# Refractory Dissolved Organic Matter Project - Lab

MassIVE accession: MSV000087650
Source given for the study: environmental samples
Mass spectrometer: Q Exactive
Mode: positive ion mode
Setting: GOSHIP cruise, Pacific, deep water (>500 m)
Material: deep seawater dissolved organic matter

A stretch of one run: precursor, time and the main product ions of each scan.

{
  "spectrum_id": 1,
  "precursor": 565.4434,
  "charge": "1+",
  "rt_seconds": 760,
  "m_z": [565.442,282.278,310.309,299.305,327.336,281.294,309.325,283.223,533.411,327.249],
  "abundance": [999,320,318,100,98,82,74,55,10,7]
}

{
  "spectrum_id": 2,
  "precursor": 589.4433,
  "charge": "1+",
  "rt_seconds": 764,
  "m_z": [369.260,589.443,283.226,371.275],
  "abundance": [999,426,48,34]
}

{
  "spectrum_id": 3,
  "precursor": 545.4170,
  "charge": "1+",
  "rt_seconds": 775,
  "m_z": [325.234,545.416,326.238,327.250],
  "abundance": [999,485,148,54]
}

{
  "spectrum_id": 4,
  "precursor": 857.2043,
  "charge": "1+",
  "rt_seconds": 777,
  "m_z": [857.203,327.251,443.485,169.969,117.899,371.278,425.439,181.206,437.928,181.049,357.235,439.242,122.836,258.761],
  "abundance": [999,37,18,14,13,13,13,13,13,12,12,12,11,11]
}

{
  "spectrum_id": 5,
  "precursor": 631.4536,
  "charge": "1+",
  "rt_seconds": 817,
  "m_z": [123.041,183.062,139.036,265.213,167.068,142.024,156.038,411.310,281.209,631.460,542.397,585.535,237.183,371.221],
  "abundance": [999,488,312,302,254,246,241,155,154,121,115,111,110,82]
}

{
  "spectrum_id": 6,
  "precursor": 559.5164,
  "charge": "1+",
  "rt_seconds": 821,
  "m_z": [559.515,559.438,558.502],
  "abundance": [999,106,14]
}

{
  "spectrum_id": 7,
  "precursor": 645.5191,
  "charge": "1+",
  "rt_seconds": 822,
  "m_z": [645.518,332.366,183.935,588.466,74.921,570.758,65.905,343.421,402.678,152.148],
  "abundance": [999,7,6,6,6,6,5,5,5,5]
}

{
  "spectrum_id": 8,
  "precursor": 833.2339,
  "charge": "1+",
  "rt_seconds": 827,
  "m_z": [577.405,299.061,355.068,239.094,356.070,167.055,327.250,359.028,300.061,517.387,240.094,91.057,360.028,225.041],
  "abundance": [999,257,254,213,178,137,135,135,131,95,88,86,80,76]
}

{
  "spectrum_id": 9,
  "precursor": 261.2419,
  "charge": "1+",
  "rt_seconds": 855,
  "m_z": [255.880,237.907,224.896,201.089,255.918,237.934,243.099,107.069,89.059,217.900,201.126,199.225,127.879,154.969],
  "abundance": [999,798,631,614,548,547,500,430,409,408,303,288,270,266]
}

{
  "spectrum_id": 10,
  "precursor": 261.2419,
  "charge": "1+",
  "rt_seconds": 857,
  "m_z": [237.907,243.138,89.059,255.919,255.881,229.122,203.108,107.070,68.949,187.148,97.981,256.007,183.931,89.075],
  "abundance": [999,972,845,634,605,563,421,406,391,351,337,333,325,323]
}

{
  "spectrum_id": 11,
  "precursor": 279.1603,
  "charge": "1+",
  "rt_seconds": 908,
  "m_z": [149.022,279.160,233.116,261.112,191.106,219.101,243.100,205.121,167.069,205.084,201.090,133.866,69.954,67.079],
  "abundance": [999,944,518,492,417,405,349,345,292,215,212,206,203,190]
}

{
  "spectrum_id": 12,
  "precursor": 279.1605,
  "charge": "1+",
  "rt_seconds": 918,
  "m_z": [149.023,233.116,219.100,191.105,261.110,187.110,167.033,279.160,215.107,78.962,234.111,56.990,96.042,182.791],
  "abundance": [999,510,348,342,323,312,310,292,250,203,195,185,182,173]
}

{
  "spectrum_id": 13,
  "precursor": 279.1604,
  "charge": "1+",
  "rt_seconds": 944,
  "m_z": [149.023,233.115,279.162,205.121,191.106,261.147,201.089,167.032,261.111,219.100,137.097,163.074,243.102,221.115],
  "abundance": [999,572,563,462,404,316,276,270,266,220,189,184,177,175]
}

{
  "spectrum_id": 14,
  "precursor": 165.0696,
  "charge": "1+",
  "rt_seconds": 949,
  "m_z": [165.069,137.059,147.080,137.096,123.080,119.085,109.065,123.044],
  "abundance": [999,23,22,14,13,11,9,7]
}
